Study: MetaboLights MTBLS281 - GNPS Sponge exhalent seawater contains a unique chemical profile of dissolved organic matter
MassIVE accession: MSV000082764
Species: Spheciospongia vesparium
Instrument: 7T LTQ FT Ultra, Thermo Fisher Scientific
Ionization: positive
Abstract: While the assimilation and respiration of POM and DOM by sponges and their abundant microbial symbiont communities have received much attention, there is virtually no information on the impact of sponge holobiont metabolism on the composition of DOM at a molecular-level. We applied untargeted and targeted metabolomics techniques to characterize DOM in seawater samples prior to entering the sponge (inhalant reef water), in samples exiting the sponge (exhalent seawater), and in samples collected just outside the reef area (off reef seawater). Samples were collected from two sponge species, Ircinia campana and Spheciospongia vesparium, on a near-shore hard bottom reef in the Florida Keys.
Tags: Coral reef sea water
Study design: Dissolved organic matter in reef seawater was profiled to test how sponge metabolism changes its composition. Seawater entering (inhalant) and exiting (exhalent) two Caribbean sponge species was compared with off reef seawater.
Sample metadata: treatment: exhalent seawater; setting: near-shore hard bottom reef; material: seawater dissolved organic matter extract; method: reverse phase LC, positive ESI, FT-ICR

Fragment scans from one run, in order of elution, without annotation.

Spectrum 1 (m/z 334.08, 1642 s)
MZ=316.179|INT=100
MZ=315.153|INT=69
MZ=306.166|INT=49
MZ=305.138|INT=34
MZ=289.127|INT=21
MZ=288.112|INT=49
MZ=286.976|INT=24
MZ=275.088|INT=21
MZ=272.114|INT=24
MZ=271.156|INT=24

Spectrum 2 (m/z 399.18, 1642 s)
MZ=382.180|INT=24
MZ=381.134|INT=100
MZ=380.238|INT=15
MZ=371.114|INT=16
MZ=355.134|INT=23
MZ=354.100|INT=12
MZ=353.046|INT=12
MZ=339.180|INT=15
MZ=319.270|INT=17
MZ=142.840|INT=25

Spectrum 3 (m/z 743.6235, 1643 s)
MZ=727.330|INT=27
MZ=726.018|INT=53
MZ=725.250|INT=100
MZ=715.428|INT=22
MZ=707.332|INT=28
MZ=663.303|INT=24
MZ=616.166|INT=30
MZ=615.218|INT=36
MZ=468.679|INT=23
MZ=314.224|INT=24

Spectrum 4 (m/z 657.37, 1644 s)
MZ=657.362|INT=100
MZ=640.216|INT=7
MZ=639.330|INT=25
MZ=638.687|INT=5
MZ=627.436|INT=5
MZ=621.139|INT=5
MZ=614.509|INT=8
MZ=613.308|INT=13
MZ=575.728|INT=6
MZ=377.074|INT=10

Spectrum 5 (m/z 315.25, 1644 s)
MZ=298.093|INT=13
MZ=297.082|INT=24
MZ=287.205|INT=9
MZ=271.129|INT=7
MZ=270.255|INT=5
MZ=259.048|INT=12
MZ=256.106|INT=6
MZ=255.083|INT=5
MZ=241.063|INT=100
MZ=185.111|INT=21

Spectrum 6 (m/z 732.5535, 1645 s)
MZ=714.419|INT=100
MZ=704.291|INT=25
MZ=700.140|INT=22
MZ=696.283|INT=30
MZ=689.181|INT=24
MZ=673.374|INT=24
MZ=672.332|INT=22
MZ=504.346|INT=26
MZ=416.825|INT=56
MZ=371.005|INT=24

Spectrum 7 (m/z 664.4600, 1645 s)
MZ=647.394|INT=12
MZ=646.286|INT=10
MZ=620.497|INT=5
MZ=608.306|INT=100
MZ=607.790|INT=9
MZ=607.158|INT=47
MZ=552.104|INT=37
MZ=551.196|INT=19
MZ=504.446|INT=4
MZ=496.298|INT=6

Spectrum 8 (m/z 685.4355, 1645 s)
MZ=685.428|INT=100
MZ=668.054|INT=16
MZ=667.350|INT=43
MZ=666.332|INT=18
MZ=649.528|INT=35
MZ=642.169|INT=16
MZ=641.349|INT=22
MZ=639.287|INT=16
MZ=626.772|INT=33
MZ=557.367|INT=28

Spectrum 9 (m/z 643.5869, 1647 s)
MZ=626.232|INT=54
MZ=625.099|INT=100
MZ=616.411|INT=25
MZ=605.508|INT=18
MZ=599.363|INT=33
MZ=598.550|INT=20
MZ=515.385|INT=24
MZ=509.987|INT=18
MZ=483.271|INT=31
MZ=449.405|INT=21

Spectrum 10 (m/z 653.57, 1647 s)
MZ=636.268|INT=55
MZ=635.637|INT=33
MZ=635.075|INT=100
MZ=616.969|INT=27
MZ=610.410|INT=37
MZ=609.362|INT=34
MZ=595.666|INT=22
MZ=526.297|INT=24
MZ=401.373|INT=26
MZ=383.279|INT=54

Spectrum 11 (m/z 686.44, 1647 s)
MZ=669.512|INT=68
MZ=668.873|INT=77
MZ=668.096|INT=47
MZ=667.519|INT=100
MZ=649.784|INT=41
MZ=642.329|INT=62
MZ=626.505|INT=40
MZ=558.466|INT=52
MZ=555.450|INT=45
MZ=333.402|INT=49

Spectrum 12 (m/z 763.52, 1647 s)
MZ=745.361|INT=100
MZ=727.372|INT=83
MZ=700.337|INT=44
MZ=635.224|INT=68
MZ=617.318|INT=43
MZ=613.220|INT=53
MZ=579.318|INT=37
MZ=447.135|INT=53
MZ=393.464|INT=52
MZ=355.037|INT=37

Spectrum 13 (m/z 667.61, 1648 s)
MZ=650.415|INT=30
MZ=649.319|INT=100
MZ=624.163|INT=23
MZ=623.309|INT=38
MZ=622.330|INT=27
MZ=607.103|INT=26
MZ=493.301|INT=19
MZ=491.139|INT=20
MZ=477.363|INT=24
MZ=383.149|INT=25

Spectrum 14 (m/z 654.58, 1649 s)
MZ=637.064|INT=41
MZ=636.199|INT=100
MZ=627.099|INT=28
MZ=612.628|INT=16
MZ=611.504|INT=15
MZ=610.280|INT=24
MZ=608.987|INT=17
MZ=595.474|INT=15
MZ=527.342|INT=19
MZ=421.144|INT=14

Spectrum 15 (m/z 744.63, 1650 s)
MZ=728.601|INT=27
MZ=727.177|INT=68
MZ=726.164|INT=100
MZ=717.004|INT=20
MZ=712.740|INT=27
MZ=708.164|INT=23
MZ=702.711|INT=27
MZ=616.448|INT=32
MZ=582.964|INT=33
MZ=443.812|INT=33

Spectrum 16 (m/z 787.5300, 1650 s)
MZ=769.404|INT=35
MZ=768.746|INT=19
MZ=751.036|INT=41
MZ=743.258|INT=26
MZ=725.376|INT=22
MZ=664.268|INT=100
MZ=659.344|INT=35
MZ=641.410|INT=17
MZ=607.270|INT=21
MZ=587.851|INT=21

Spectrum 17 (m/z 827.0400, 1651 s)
MZ=809.183|INT=26
MZ=808.413|INT=100
MZ=799.018|INT=16
MZ=758.547|INT=32
MZ=698.511|INT=34
MZ=692.642|INT=17
MZ=528.320|INT=18
MZ=491.993|INT=17
MZ=491.319|INT=18
MZ=482.455|INT=21

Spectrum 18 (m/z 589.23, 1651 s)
MZ=572.229|INT=12
MZ=571.337|INT=32
MZ=570.317|INT=14
MZ=560.354|INT=7
MZ=553.136|INT=7
MZ=552.233|INT=5
MZ=545.255|INT=8
MZ=544.074|INT=5
MZ=543.231|INT=5
MZ=461.334|INT=100

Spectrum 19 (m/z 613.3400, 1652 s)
MZ=596.121|INT=58
MZ=595.266|INT=100
MZ=594.747|INT=62
MZ=585.136|INT=24
MZ=581.461|INT=23
MZ=570.159|INT=28
MZ=569.218|INT=52
MZ=468.313|INT=24
MZ=454.455|INT=25
MZ=357.228|INT=23

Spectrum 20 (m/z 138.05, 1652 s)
MZ=121.051|INT=81
MZ=120.142|INT=28
MZ=111.040|INT=49
MZ=109.860|INT=100
MZ=97.016|INT=85
MZ=95.950|INT=62
MZ=95.084|INT=9
MZ=84.032|INT=9
MZ=68.927|INT=28
MZ=55.998|INT=10

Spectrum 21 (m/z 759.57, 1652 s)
MZ=741.524|INT=74
MZ=723.358|INT=40
MZ=715.249|INT=100
MZ=638.438|INT=28
MZ=632.410|INT=40
MZ=631.163|INT=41
MZ=501.273|INT=48
MZ=439.073|INT=28
MZ=372.307|INT=28
MZ=365.214|INT=28

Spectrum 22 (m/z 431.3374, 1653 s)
MZ=414.059|INT=23
MZ=413.283|INT=100
MZ=412.753|INT=10
MZ=388.188|INT=9
MZ=387.218|INT=16
MZ=386.227|INT=8
MZ=385.055|INT=9
MZ=371.168|INT=12
MZ=360.108|INT=6
MZ=345.172|INT=7

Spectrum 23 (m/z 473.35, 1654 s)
MZ=456.299|INT=22
MZ=455.140|INT=77
MZ=446.324|INT=12
MZ=445.294|INT=12
MZ=437.175|INT=8
MZ=431.268|INT=100
MZ=430.262|INT=10
MZ=429.268|INT=13
MZ=415.150|INT=11
MZ=413.299|INT=89

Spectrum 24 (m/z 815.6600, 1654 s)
MZ=797.260|INT=51
MZ=771.069|INT=25
MZ=757.519|INT=100
MZ=729.628|INT=57
MZ=692.297|INT=31
MZ=641.503|INT=42
MZ=603.111|INT=26
MZ=523.349|INT=27
MZ=499.381|INT=28
MZ=463.230|INT=26

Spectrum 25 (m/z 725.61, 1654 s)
MZ=708.392|INT=31
MZ=707.599|INT=42
MZ=706.951|INT=32
MZ=697.430|INT=29
MZ=682.397|INT=23
MZ=597.370|INT=21
MZ=449.018|INT=17
MZ=445.222|INT=27
MZ=431.077|INT=100
MZ=391.369|INT=20

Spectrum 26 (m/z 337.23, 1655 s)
MZ=320.142|INT=33
MZ=319.127|INT=100
MZ=310.230|INT=10
MZ=309.260|INT=18
MZ=295.153|INT=19
MZ=294.153|INT=10
MZ=293.145|INT=16
MZ=291.128|INT=15
MZ=278.034|INT=15
MZ=277.152|INT=13

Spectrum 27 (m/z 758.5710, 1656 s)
MZ=741.182|INT=25
MZ=740.365|INT=100
MZ=730.466|INT=16
MZ=714.229|INT=32
MZ=712.702|INT=18
MZ=696.570|INT=16
MZ=516.583|INT=19
MZ=446.979|INT=16
MZ=424.238|INT=19
MZ=419.192|INT=33

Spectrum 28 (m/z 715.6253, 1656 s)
MZ=697.288|INT=100
MZ=679.409|INT=25
MZ=677.222|INT=16
MZ=657.497|INT=21
MZ=655.443|INT=17
MZ=653.320|INT=19
MZ=611.169|INT=21
MZ=375.117|INT=16
MZ=371.151|INT=18
MZ=357.154|INT=17

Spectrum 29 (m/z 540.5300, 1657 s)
MZ=523.226|INT=36
MZ=522.361|INT=19
MZ=521.849|INT=10
MZ=497.313|INT=13
MZ=496.205|INT=11
MZ=481.237|INT=7
MZ=460.349|INT=6
MZ=429.286|INT=10
MZ=311.331|INT=100
MZ=256.204|INT=58

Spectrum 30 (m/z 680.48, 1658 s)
MZ=663.286|INT=87
MZ=662.281|INT=100
MZ=661.340|INT=35
MZ=635.583|INT=24
MZ=635.004|INT=26
MZ=621.616|INT=28
MZ=553.066|INT=44
MZ=519.179|INT=30
MZ=445.388|INT=24
MZ=356.107|INT=24
